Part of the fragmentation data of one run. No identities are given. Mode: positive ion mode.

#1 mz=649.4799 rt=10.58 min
very strong [> 60 %]: [211.094 / 649.483]
medium [5–25 %]: [212.100 / 239.089]
weak [≤ 5 %]: [131.001 / 133.975 / 173.174 / 211.126 / 539.846 / 647.464]

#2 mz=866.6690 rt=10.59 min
very strong [> 60 %]: [866.680]
medium [5–25 %]: [189.094 / 192.003 / 263.110 / 333.207 / 372.956 / 389.197 / 470.771 / 594.372 / 667.635]

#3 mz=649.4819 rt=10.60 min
very strong [> 60 %]: [211.095]
strong [25–60 %]: [649.483]
medium [5–25 %]: [212.097]
weak [≤ 5 %]: [239.089 / 240.105 / 311.269 / 374.121 / 617.441 / 647.157 / 647.450]

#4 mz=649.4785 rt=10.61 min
very strong [> 60 %]: [211.097]
strong [25–60 %]: [649.487]
medium [5–25 %]: [212.097]
weak [≤ 5 %]: [179.114 / 210.124 / 214.125 / 231.205 / 245.083 / 257.233 / 647.509]

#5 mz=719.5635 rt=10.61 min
very strong [> 60 %]: [719.555]
strong [25–60 %]: [461.339 / 717.567]
medium [5–25 %]: [211.091 / 294.221 / 405.337 / 405.363 / 423.350 / 649.457 / 717.433]

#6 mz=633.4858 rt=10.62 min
very strong [> 60 %]: [195.099 / 223.098]
strong [25–60 %]: [631.400 / 631.474]
medium [5–25 %]: [196.099 / 203.210 / 454.212 / 630.473 / 631.545 / 633.479]

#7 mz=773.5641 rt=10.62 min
very strong [> 60 %]: [333.207 / 773.562]
strong [25–60 %]: [121.101 / 217.173 / 351.208 / 367.215 / 445.340 / 734.582 / 758.560 / 771.605]

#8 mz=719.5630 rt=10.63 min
very strong [> 60 %]: [717.564]
strong [25–60 %]: [423.350]
medium [5–25 %]: [217.198 / 231.203 / 292.186 / 293.205 / 407.365 / 461.353 / 649.482 / 717.451]

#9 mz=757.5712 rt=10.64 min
very strong [> 60 %]: [757.574]
medium [5–25 %]: [184.074 / 321.237 / 335.219 / 336.218 / 349.225 / 353.226 / 715.479 / 755.554 / 755.640]

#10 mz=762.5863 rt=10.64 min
very strong [> 60 %]: [760.571 / 762.597]
strong [25–60 %]: [337.236 / 694.598 / 695.579 / 759.599]
medium [5–25 %]: [335.217 / 353.237 / 621.473 / 720.457]

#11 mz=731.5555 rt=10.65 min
very strong [> 60 %]: [729.541 / 731.553]
strong [25–60 %]: [729.580]
medium [5–25 %]: [265.222 / 273.147 / 293.213 / 433.324 / 463.361 / 663.509 / 702.538]

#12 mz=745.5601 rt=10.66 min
very strong [> 60 %]: [489.295]
strong [25–60 %]: [490.304 / 743.538 / 743.581]
medium [5–25 %]: [307.182 / 323.222 / 335.211 / 351.193 / 491.303 / 743.500]

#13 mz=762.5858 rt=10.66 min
very strong [> 60 %]: [606.470 / 759.596]
strong [25–60 %]: [164.009 / 307.194 / 339.249 / 622.505 / 650.479 / 718.534 / 758.580 / 760.598]

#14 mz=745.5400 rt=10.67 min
very strong [> 60 %]: [489.295]
strong [25–60 %]: [743.610]
medium [5–25 %]: [133.102 / 143.091 / 293.213 / 323.224 / 335.221 / 490.292 / 743.525 / 743.546]

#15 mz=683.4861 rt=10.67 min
very strong [> 60 %]: [615.494 / 616.500]
strong [25–60 %]: [617.546 / 681.278]
medium [5–25 %]: [159.138 / 226.048 / 554.893 / 585.493 / 604.994 / 681.698]

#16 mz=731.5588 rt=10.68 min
very strong [> 60 %]: [731.550]
strong [25–60 %]: [293.206 / 729.540]
medium [5–25 %]: [362.261 / 363.258 / 423.360 / 461.338 / 475.315 / 476.324 / 715.555]

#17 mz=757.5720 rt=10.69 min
very strong [> 60 %]: [335.220 / 757.570]
strong [25–60 %]: [755.557]
medium [5–25 %]: [315.106 / 319.162 / 319.214 / 338.253 / 349.194 / 394.325 / 692.503]

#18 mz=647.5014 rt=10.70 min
very strong [> 60 %]: [209.116 / 647.500]
medium [5–25 %]: [179.065 / 211.059 / 211.092 / 282.279 / 295.233 / 604.448 / 645.454 / 645.505]

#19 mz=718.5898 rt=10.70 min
very strong [> 60 %]: [718.586]
medium [5–25 %]: [149.137 / 281.222 / 361.175 / 437.357 / 461.214 / 647.505 / 659.578 / 715.537 / 716.553]

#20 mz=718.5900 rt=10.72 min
very strong [> 60 %]: [718.581]
strong [25–60 %]: [461.338]
medium [5–25 %]: [183.105 / 189.159 / 237.212 / 293.204 / 461.204 / 649.515 / 678.532 / 715.537]

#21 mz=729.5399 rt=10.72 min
very strong [> 60 %]: [293.209]
strong [25–60 %]: [423.371 / 433.312 / 459.340 / 475.331 / 476.308 / 645.501 / 686.458 / 687.454 / 727.556]

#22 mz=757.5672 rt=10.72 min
very strong [> 60 %]: [335.217 / 349.186 / 690.652]
strong [25–60 %]: [173.133 / 351.170 / 351.208 / 593.551 / 599.506 / 687.407 / 742.579]

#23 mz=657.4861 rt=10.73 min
very strong [> 60 %]: [249.112 / 657.483]
medium [5–25 %]: [165.089 / 167.998 / 221.122 / 250.116 / 262.247 / 271.232 / 615.482]
weak [≤ 5 %]: [161.133]

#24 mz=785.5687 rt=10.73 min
very strong [> 60 %]: [717.589 / 718.588]
strong [25–60 %]: [185.079 / 783.575]
medium [5–25 %]: [116.074 / 363.250 / 439.340 / 525.398 / 741.436 / 749.529]

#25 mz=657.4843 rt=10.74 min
very strong [> 60 %]: [249.114 / 657.486]
medium [5–25 %]: [221.119]
weak [≤ 5 %]: [187.022 / 250.118 / 359.271 / 376.302 / 408.370 / 412.337 / 619.462]

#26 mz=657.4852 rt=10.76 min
very strong [> 60 %]: [249.110 / 657.484]
medium [5–25 %]: [221.108 / 250.114 / 251.109]
weak [≤ 5 %]: [119.086 / 191.195 / 250.249 / 257.141 / 654.675]

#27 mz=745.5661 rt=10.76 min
very strong [> 60 %]: [743.544 / 743.594]
strong [25–60 %]: [195.004 / 315.189 / 424.362 / 459.320 / 461.323 / 489.299 / 703.535 / 705.545]

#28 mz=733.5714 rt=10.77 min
very strong [> 60 %]: [733.570]
strong [25–60 %]: [293.209 / 731.573]
medium [5–25 %]: [295.234 / 296.233 / 435.337 / 445.341 / 477.330 / 715.578 / 717.603]

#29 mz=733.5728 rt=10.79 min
very strong [> 60 %]: [733.565]
strong [25–60 %]: [731.557]
medium [5–25 %]: [291.192 / 293.194 / 294.225 / 295.225 / 445.341 / 477.334 / 717.570 / 730.557]

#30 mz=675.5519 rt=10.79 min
very strong [> 60 %]: [675.556]
strong [25–60 %]: [269.142]
medium [5–25 %]: [147.125 / 269.083 / 363.211 / 494.082 / 503.058 / 575.513 / 605.430 / 671.599]

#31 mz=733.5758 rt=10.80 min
very strong [> 60 %]: [731.554 / 733.584]
strong [25–60 %]: [295.227]
medium [5–25 %]: [248.136 / 296.237 / 445.345 / 463.341 / 477.331 / 664.500 / 717.575]

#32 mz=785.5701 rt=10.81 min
very strong [> 60 %]: [717.589]
strong [25–60 %]: [184.069 / 718.588 / 719.589 / 782.633 / 785.576]
medium [5–25 %]: [137.097 / 149.129 / 720.548 / 739.543]

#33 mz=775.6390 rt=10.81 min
very strong [> 60 %]: [775.638]
medium [5–25 %]: [184.069 / 447.363 / 773.575]
weak [≤ 5 %]: [151.040 / 177.132 / 217.106 / 367.205 / 406.356 / 691.531]

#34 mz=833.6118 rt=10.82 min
very strong [> 60 %]: [355.078 / 833.618]
strong [25–60 %]: [299.072]
medium [5–25 %]: [221.058 / 225.047 / 267.085 / 309.176 / 405.297 / 661.460 / 762.571]

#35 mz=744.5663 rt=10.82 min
very strong [> 60 %]: [676.584]
medium [5–25 %]: [289.215 / 295.172 / 319.230 / 335.217 / 461.344 / 677.615 / 741.568 / 742.528 / 742.589]

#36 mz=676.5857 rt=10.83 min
very strong [> 60 %]: [676.579]
strong [25–60 %]: [405.356]
medium [5–25 %]: [111.120 / 183.114 / 185.135 / 219.217 / 268.154 / 269.231 / 634.495 / 652.475]

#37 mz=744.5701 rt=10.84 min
very strong [> 60 %]: [459.322 / 676.591]
strong [25–60 %]: [460.325 / 677.586 / 741.573 / 742.559 / 744.570]
medium [5–25 %]: [337.233 / 423.357 / 678.593]

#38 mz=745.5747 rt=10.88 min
very strong [> 60 %]: [459.328 / 743.578]
strong [25–60 %]: [307.181 / 445.322 / 486.325 / 587.508 / 676.569 / 677.583 / 722.883 / 743.628]

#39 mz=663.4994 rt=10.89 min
very strong [> 60 %]: [225.112 / 663.500]
strong [25–60 %]: [226.114 / 253.112 / 661.486]
medium [5–25 %]: [123.119 / 195.100 / 300.270 / 485.368 / 660.514]

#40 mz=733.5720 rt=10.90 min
very strong [> 60 %]: [225.108 / 663.492 / 731.557 / 733.570]
strong [25–60 %]: [293.205 / 295.228 / 664.503 / 715.573 / 717.571 / 730.533]

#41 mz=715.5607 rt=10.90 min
very strong [> 60 %]: [715.559]
strong [25–60 %]: [293.209]
medium [5–25 %]: [294.217 / 619.463 / 713.555]
weak [≤ 5 %]: [142.950 / 147.116 / 326.281 / 460.191 / 461.196]

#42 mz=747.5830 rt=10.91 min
very strong [> 60 %]: [745.549 / 747.584]
strong [25–60 %]: [293.217]
medium [5–25 %]: [307.190 / 459.323 / 491.311 / 663.484 / 703.572 / 730.539 / 744.549]

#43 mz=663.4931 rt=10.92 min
very strong [> 60 %]: [225.110]
strong [25–60 %]: [663.491]
medium [5–25 %]: [226.113]
weak [≤ 5 %]: [661.491]

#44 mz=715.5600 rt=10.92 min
very strong [> 60 %]: [715.564]
strong [25–60 %]: [293.211]
medium [5–25 %]: [294.214]
weak [≤ 5 %]: [295.226 / 328.267 / 410.322 / 437.201 / 445.340 / 619.473 / 713.561]

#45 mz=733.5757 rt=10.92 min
very strong [> 60 %]: [225.113 / 293.211 / 663.500 / 731.568]
strong [25–60 %]: [256.137 / 665.521 / 730.532]
medium [5–25 %]: [664.513 / 715.584 / 717.551]

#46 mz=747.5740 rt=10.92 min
very strong [> 60 %]: [745.576 / 747.585]
strong [25–60 %]: [307.183 / 309.205 / 744.514]
medium [5–25 %]: [187.016 / 303.301 / 663.479 / 677.482 / 745.493]

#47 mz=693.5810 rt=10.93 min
very strong [> 60 %]: [423.357]
medium [5–25 %]: [149.135 / 271.219 / 285.219 / 405.343 / 424.364 / 425.359 / 575.509 / 597.459 / 598.463]

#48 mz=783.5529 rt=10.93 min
very strong [> 60 %]: [715.561 / 716.564]
strong [25–60 %]: [293.212]
medium [5–25 %]: [115.964 / 184.073 / 229.195 / 421.337 / 717.571 / 739.424 / 783.553]

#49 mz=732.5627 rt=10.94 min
very strong [> 60 %]: [663.484 / 664.490]
strong [25–60 %]: [225.105 / 730.528 / 732.555]
medium [5–25 %]: [255.128 / 293.215 / 665.491 / 715.572 / 729.533]

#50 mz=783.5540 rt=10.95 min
very strong [> 60 %]: [715.558]
strong [25–60 %]: [184.076 / 293.211 / 716.566]
medium [5–25 %]: [435.306 / 717.571 / 718.594 / 719.555 / 779.564 / 780.601]

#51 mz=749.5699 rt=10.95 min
very strong [> 60 %]: [747.554]
strong [25–60 %]: [309.204 / 423.356 / 491.321]
medium [5–25 %]: [168.108 / 307.203 / 311.214 / 335.249 / 731.451 / 746.570]

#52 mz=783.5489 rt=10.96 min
very strong [> 60 %]: [715.560]
strong [25–60 %]: [716.566]
medium [5–25 %]: [184.073 / 293.207 / 349.190 / 717.568 / 780.617]
weak [≤ 5 %]: [185.017 / 377.191 / 720.638]

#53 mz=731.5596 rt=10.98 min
very strong [> 60 %]: [293.214 / 475.321]
strong [25–60 %]: [309.208 / 321.169 / 389.174 / 445.356 / 463.351 / 476.333 / 663.488 / 729.526]

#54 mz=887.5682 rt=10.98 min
very strong [> 60 %]: [887.579]
medium [5–25 %]: [205.190 / 209.080 / 210.085 / 630.500 / 681.243 / 716.577 / 719.581 / 842.607 / 855.626]

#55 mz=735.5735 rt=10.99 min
very strong [> 60 %]: [423.362 / 735.572]
strong [25–60 %]: [717.584 / 733.571]
medium [5–25 %]: [271.228 / 295.231 / 405.341 / 424.362 / 475.310 / 715.545]

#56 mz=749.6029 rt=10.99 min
very strong [> 60 %]: [747.582 / 749.597]
medium [5–25 %]: [255.091 / 309.195 / 335.230 / 491.297 / 635.438 / 745.560 / 746.547 / 747.482]

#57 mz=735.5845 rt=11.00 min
very strong [> 60 %]: [423.360 / 733.578 / 735.581]
strong [25–60 %]: [293.208 / 295.218 / 716.538 / 717.563 / 718.587 / 733.461]
medium [5–25 %]: [463.365]

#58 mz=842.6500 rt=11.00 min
very strong [> 60 %]: [842.639]
medium [5–25 %]: [203.183 / 335.241 / 387.167 / 565.239 / 775.566 / 799.590 / 817.241 / 821.889 / 840.625]

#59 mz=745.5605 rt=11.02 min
very strong [> 60 %]: [745.562]
strong [25–60 %]: [633.426]
medium [5–25 %]: [309.199 / 310.214 / 491.308 / 495.329 / 521.300 / 634.420 / 678.602 / 743.494]

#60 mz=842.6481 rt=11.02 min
very strong [> 60 %]: [842.648]
medium [5–25 %]: [376.970 / 423.372 / 424.372 / 715.580 / 730.494 / 730.547 / 774.607 / 839.634 / 840.632]

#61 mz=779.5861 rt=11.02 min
very strong [> 60 %]: [184.074 / 337.226]
strong [25–60 %]: [151.072 / 293.214 / 338.214 / 715.568 / 760.581 / 776.584 / 777.580]
medium [5–25 %]: [759.602]

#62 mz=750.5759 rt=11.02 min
very strong [> 60 %]: [747.560 / 747.610 / 748.574]
strong [25–60 %]: [309.208 / 369.228 / 420.995 / 526.353 / 634.446 / 746.538 / 746.582]

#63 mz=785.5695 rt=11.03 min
very strong [> 60 %]: [717.578]
strong [25–60 %]: [716.558 / 718.590]
medium [5–25 %]: [205.199 / 293.211 / 715.544 / 715.574 / 717.497 / 719.550 / 719.595]

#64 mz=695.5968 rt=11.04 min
very strong [> 60 %]: [423.368]
strong [25–60 %]: [424.374]
medium [5–25 %]: [147.114 / 274.227 / 405.350 / 407.356 / 575.501 / 597.491 / 598.490 / 677.586]

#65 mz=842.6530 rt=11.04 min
very strong [> 60 %]: [842.653]
medium [5–25 %]: [209.022 / 403.144 / 423.374 / 703.580 / 730.508 / 731.528 / 773.590 / 775.542 / 840.626]

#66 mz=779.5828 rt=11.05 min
very strong [> 60 %]: [337.210]
strong [25–60 %]: [184.074 / 193.117 / 719.547]
medium [5–25 %]: [708.611 / 715.550 / 762.577 / 776.600 / 777.597 / 779.578]

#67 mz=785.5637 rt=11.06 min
very strong [> 60 %]: [717.576]
strong [25–60 %]: [718.578]
medium [5–25 %]: [184.075 / 293.211 / 295.225 / 338.215 / 629.495 / 715.563 / 716.566 / 719.571]

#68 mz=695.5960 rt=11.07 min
very strong [> 60 %]: [423.362 / 424.367]
medium [5–25 %]: [197.012 / 405.355 / 425.371 / 575.483 / 577.511 / 597.497 / 677.582 / 693.562]

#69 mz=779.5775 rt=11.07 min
very strong [> 60 %]: [337.213]
medium [5–25 %]: [104.144 / 151.074 / 184.078 / 193.124 / 338.223 / 709.609 / 717.580 / 719.546 / 779.586]

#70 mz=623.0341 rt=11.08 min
very strong [> 60 %]: [540.005 / 623.034]
strong [25–60 %]: [475.996 / 477.993 / 558.019]
medium [5–25 %]: [287.946 / 351.951 / 415.969 / 539.948 / 541.033]

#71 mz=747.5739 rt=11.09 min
very strong [> 60 %]: [747.570]
strong [25–60 %]: [745.549]
medium [5–25 %]: [307.181 / 309.202 / 463.320 / 491.360 / 521.312 / 633.445 / 634.431 / 635.438]

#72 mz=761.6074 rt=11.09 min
very strong [> 60 %]: [759.580 / 761.607]
strong [25–60 %]: [717.579]
medium [5–25 %]: [335.212 / 337.226 / 718.581 / 745.577 / 757.571 / 759.504 / 759.659]

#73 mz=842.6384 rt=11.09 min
very strong [> 60 %]: [842.631]
strong [25–60 %]: [840.625]
medium [5–25 %]: [137.133 / 177.164 / 387.159 / 393.188 / 734.516 / 751.433 / 785.584 / 840.467]

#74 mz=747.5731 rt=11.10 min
very strong [> 60 %]: [747.578]
strong [25–60 %]: [745.557]
medium [5–25 %]: [307.185 / 633.427 / 635.446]
weak [≤ 5 %]: [311.216 / 463.318 / 523.320 / 634.438 / 636.461]

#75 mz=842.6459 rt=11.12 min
very strong [> 60 %]: [842.640]
medium [5–25 %]: [169.110 / 193.163 / 684.748 / 730.523 / 733.588 / 735.590 / 776.575 / 777.620 / 840.622]

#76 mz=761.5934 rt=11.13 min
very strong [> 60 %]: [255.135 / 759.575]
strong [25–60 %]: [256.142 / 257.145 / 258.160 / 335.213 / 353.228 / 717.581]
medium [5–25 %]: [351.210 / 759.660]

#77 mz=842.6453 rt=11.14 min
very strong [> 60 %]: [275.175 / 352.242 / 423.349 / 563.423 / 728.495 / 731.520 / 752.490 / 776.580 / 840.641 / 840.945]

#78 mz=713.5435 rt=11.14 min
very strong [> 60 %]: [293.213]
strong [25–60 %]: [295.223 / 445.366]
medium [5–25 %]: [191.181 / 294.206 / 423.354 / 445.340 / 597.508 / 644.560 / 711.565]

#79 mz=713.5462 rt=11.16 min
very strong [> 60 %]: [293.209]
strong [25–60 %]: [445.341 / 713.540]
medium [5–25 %]: [167.149 / 295.226 / 423.370 / 446.347 / 597.514 / 619.475 / 711.541]

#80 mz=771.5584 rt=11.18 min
very strong [> 60 %]: [125.091 / 151.078 / 172.133 / 294.179 / 352.251 / 435.335 / 436.322 / 634.124 / 675.347 / 705.551]

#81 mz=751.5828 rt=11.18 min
very strong [> 60 %]: [748.570 / 749.574]
strong [25–60 %]: [493.331 / 747.570 / 751.579]
medium [5–25 %]: [494.336 / 636.462 / 747.495 / 748.321 / 748.498]

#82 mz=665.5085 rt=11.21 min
very strong [> 60 %]: [227.126 / 665.508]
strong [25–60 %]: [663.466]
medium [5–25 %]: [177.139 / 195.106 / 223.121 / 225.113 / 253.139 / 261.119 / 622.029]

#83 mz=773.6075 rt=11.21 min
very strong [> 60 %]: [773.612]
strong [25–60 %]: [295.227 / 337.239]
medium [5–25 %]: [175.007 / 241.074 / 284.793 / 335.221 / 351.260 / 366.231 / 771.564]

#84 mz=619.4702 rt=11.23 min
very strong [> 60 %]: [211.091 / 540.007]
strong [25–60 %]: [238.983 / 373.928 / 393.985 / 416.953 / 477.996 / 539.958 / 558.009 / 617.890]

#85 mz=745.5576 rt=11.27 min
very strong [> 60 %]: [745.553]
strong [25–60 %]: [633.423 / 743.570]
medium [5–25 %]: [195.002 / 321.239 / 337.228 / 491.304 / 493.319 / 634.429 / 743.609]

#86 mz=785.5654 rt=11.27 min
very strong [> 60 %]: [717.588]
strong [25–60 %]: [718.591 / 719.595]
medium [5–25 %]: [184.071 / 195.003 / 295.216 / 296.226 / 301.209 / 441.123 / 619.467]

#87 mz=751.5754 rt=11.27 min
very strong [> 60 %]: [749.569]
strong [25–60 %]: [493.328 / 733.561 / 747.571 / 748.569 / 751.570]
medium [5–25 %]: [211.139 / 311.220 / 495.342 / 500.356]

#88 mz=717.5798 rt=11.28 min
very strong [> 60 %]: [293.210 / 715.588]
strong [25–60 %]: [255.209 / 295.224 / 445.347 / 446.340 / 461.216 / 463.336 / 677.517]
medium [5–25 %]: [430.670]

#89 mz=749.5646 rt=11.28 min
very strong [> 60 %]: [746.554 / 746.596 / 747.541]
strong [25–60 %]: [307.185 / 309.201 / 311.211 / 493.321 / 731.545 / 733.572 / 747.598]

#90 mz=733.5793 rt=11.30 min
very strong [> 60 %]: [293.210 / 731.588 / 733.572]
strong [25–60 %]: [715.572 / 717.577]
medium [5–25 %]: [161.131 / 294.216 / 461.339 / 475.325 / 718.591]

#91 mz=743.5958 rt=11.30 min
very strong [> 60 %]: [741.575 / 743.604]
strong [25–60 %]: [319.227 / 321.244]
medium [5–25 %]: [273.142 / 445.330 / 522.319 / 701.545 / 702.544 / 713.534]

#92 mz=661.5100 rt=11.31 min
very strong [> 60 %]: [253.142 / 661.517]
medium [5–25 %]: [140.109 / 189.106 / 252.129 / 254.153 / 591.498 / 592.521 / 620.486 / 640.357]

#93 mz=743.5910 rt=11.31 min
very strong [> 60 %]: [743.599]
strong [25–60 %]: [307.187 / 319.226 / 321.244 / 741.576]
medium [5–25 %]: [305.178 / 308.193 / 320.242 / 322.243 / 445.343]

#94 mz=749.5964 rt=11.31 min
very strong [> 60 %]: [749.604]
strong [25–60 %]: [746.558 / 746.606 / 747.578]
medium [5–25 %]: [163.043 / 233.018 / 293.238 / 308.206 / 309.206 / 745.569]

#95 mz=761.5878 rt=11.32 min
very strong [> 60 %]: [761.582]
strong [25–60 %]: [759.581]
medium [5–25 %]: [319.212 / 321.239 / 351.238 / 621.484 / 649.473 / 690.607 / 691.621 / 742.573]

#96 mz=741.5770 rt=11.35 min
very strong [> 60 %]: [319.226]
strong [25–60 %]: [320.231 / 445.352]
medium [5–25 %]: [173.091 / 273.156 / 321.236 / 337.235 / 423.342 / 446.344 / 739.555]

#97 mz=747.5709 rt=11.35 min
very strong [> 60 %]: [307.186 / 744.593 / 745.568 / 747.570]
strong [25–60 %]: [308.196 / 309.207 / 321.243 / 743.602 / 744.528]
medium [5–25 %]: [704.478]

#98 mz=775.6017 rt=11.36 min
very strong [> 60 %]: [773.591 / 775.602]
strong [25–60 %]: [337.232]
medium [5–25 %]: [184.072 / 293.194 / 462.339 / 478.379 / 554.021 / 715.566 / 731.559]

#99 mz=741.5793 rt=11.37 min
very strong [> 60 %]: [319.224 / 741.584]
medium [5–25 %]: [320.241 / 321.236 / 445.343 / 599.507 / 739.559]
weak [≤ 5 %]: [123.082 / 331.099 / 739.435]

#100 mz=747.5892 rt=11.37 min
very strong [> 60 %]: [311.218 / 743.583 / 744.599 / 745.578 / 747.583]
strong [25–60 %]: [309.205 / 729.567 / 730.568 / 744.164 / 745.666]

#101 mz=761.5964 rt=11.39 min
very strong [> 60 %]: [759.597]
strong [25–60 %]: [147.122 / 184.073 / 353.227 / 357.188 / 605.464 / 692.526 / 717.573 / 719.561 / 743.592]

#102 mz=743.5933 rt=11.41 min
very strong [> 60 %]: [743.592]
strong [25–60 %]: [319.226 / 321.239 / 741.569]
medium [5–25 %]: [320.223 / 445.345 / 678.595 / 740.546]
weak [≤ 5 %]: [309.202 / 446.344]

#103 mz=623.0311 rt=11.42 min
very strong [> 60 %]: [540.008 / 623.031]
strong [25–60 %]: [331.958 / 393.971 / 455.991 / 475.987 / 478.003 / 558.015 / 589.449 / 590.472]

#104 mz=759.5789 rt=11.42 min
very strong [> 60 %]: [319.227 / 759.580]
strong [25–60 %]: [157.020 / 205.124 / 297.175 / 321.239 / 353.221 / 599.495 / 719.595 / 757.563]

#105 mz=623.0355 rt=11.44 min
very strong [> 60 %]: [540.007]
strong [25–60 %]: [351.956 / 393.977 / 455.978 / 477.980 / 541.004 / 558.026 / 589.455 / 590.459 / 621.487]

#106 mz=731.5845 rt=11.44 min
very strong [> 60 %]: [293.211 / 731.580]
medium [5–25 %]: [130.088 / 195.008 / 203.158 / 319.232 / 461.341 / 715.586 / 716.573 / 716.617]

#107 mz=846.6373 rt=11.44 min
very strong [> 60 %]: [846.646]
medium [5–25 %]: [262.890 / 283.021 / 678.613 / 743.592 / 775.631 / 815.534 / 820.257 / 842.324 / 844.057]

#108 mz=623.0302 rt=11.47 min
very strong [> 60 %]: [477.991 / 540.008 / 589.461 / 623.028]
strong [25–60 %]: [413.982 / 415.973]
medium [5–25 %]: [476.001 / 478.982 / 541.023 / 620.377]

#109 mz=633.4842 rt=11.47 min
very strong [> 60 %]: [225.112 / 633.485]
medium [5–25 %]: [226.109 / 247.124 / 269.124 / 282.996 / 427.174 / 527.356 / 589.310 / 631.465]

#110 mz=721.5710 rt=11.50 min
very strong [> 60 %]: [721.569]
medium [5–25 %]: [175.149 / 293.211 / 294.213 / 311.224 / 587.565 / 717.560 / 718.437 / 718.594 / 719.578]

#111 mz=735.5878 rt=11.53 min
very strong [> 60 %]: [295.223 / 717.585]
strong [25–60 %]: [296.234 / 297.172 / 718.580]
medium [5–25 %]: [293.209 / 485.382 / 715.567 / 719.602 / 733.563]

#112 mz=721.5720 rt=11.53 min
very strong [> 60 %]: [721.578]
strong [25–60 %]: [293.211 / 718.583 / 719.582]
medium [5–25 %]: [423.352 / 587.561 / 703.551 / 717.560 / 717.600 / 718.442]

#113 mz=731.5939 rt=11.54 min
very strong [> 60 %]: [293.206]
strong [25–60 %]: [294.211 / 715.601 / 717.571]
medium [5–25 %]: [295.217 / 337.165 / 445.329 / 463.337 / 477.340 / 729.613]

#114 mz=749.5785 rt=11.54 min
very strong [> 60 %]: [747.549 / 747.591 / 749.571]
strong [25–60 %]: [309.215 / 311.221]
medium [5–25 %]: [241.040 / 493.281 / 493.330 / 678.609 / 685.039]

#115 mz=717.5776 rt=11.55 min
very strong [> 60 %]: [293.210 / 717.584]
strong [25–60 %]: [294.214 / 715.561]
medium [5–25 %]: [295.226 / 423.358 / 437.195 / 445.347 / 461.228 / 701.522]

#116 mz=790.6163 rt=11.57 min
very strong [> 60 %]: [722.624]
strong [25–60 %]: [723.633]
medium [5–25 %]: [420.269 / 420.313 / 421.277 / 507.357 / 722.710 / 724.620 / 743.553 / 787.598]

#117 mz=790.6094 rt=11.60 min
very strong [> 60 %]: [722.630]
strong [25–60 %]: [723.638]
medium [5–25 %]: [420.269]
weak [≤ 5 %]: [383.259 / 722.550 / 724.608 / 724.664 / 743.545 / 759.593 / 787.630]

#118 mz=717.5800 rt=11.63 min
very strong [> 60 %]: [717.573]
strong [25–60 %]: [293.206]
medium [5–25 %]: [120.968 / 142.945 / 171.116 / 187.153 / 295.214 / 311.208 / 437.202 / 461.195]

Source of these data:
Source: Trachymyrmex septentrionalis fungus garden (with Leucoagaricus fungus)
Mass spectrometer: maXis
Sample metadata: material: fungus garden; setting: North Carolina (colony collection site); method: UPLC C18 reversed phase, maXis Q-TOF, ESI positive; health: healthy; extract: dichloromethane-methanol 2:1; latitude and longitude as deposited: 34.68 N, 78.60 W
Dataset: Fungus-growing T. septentrionalis Gardens Extracts LC-MS/MS
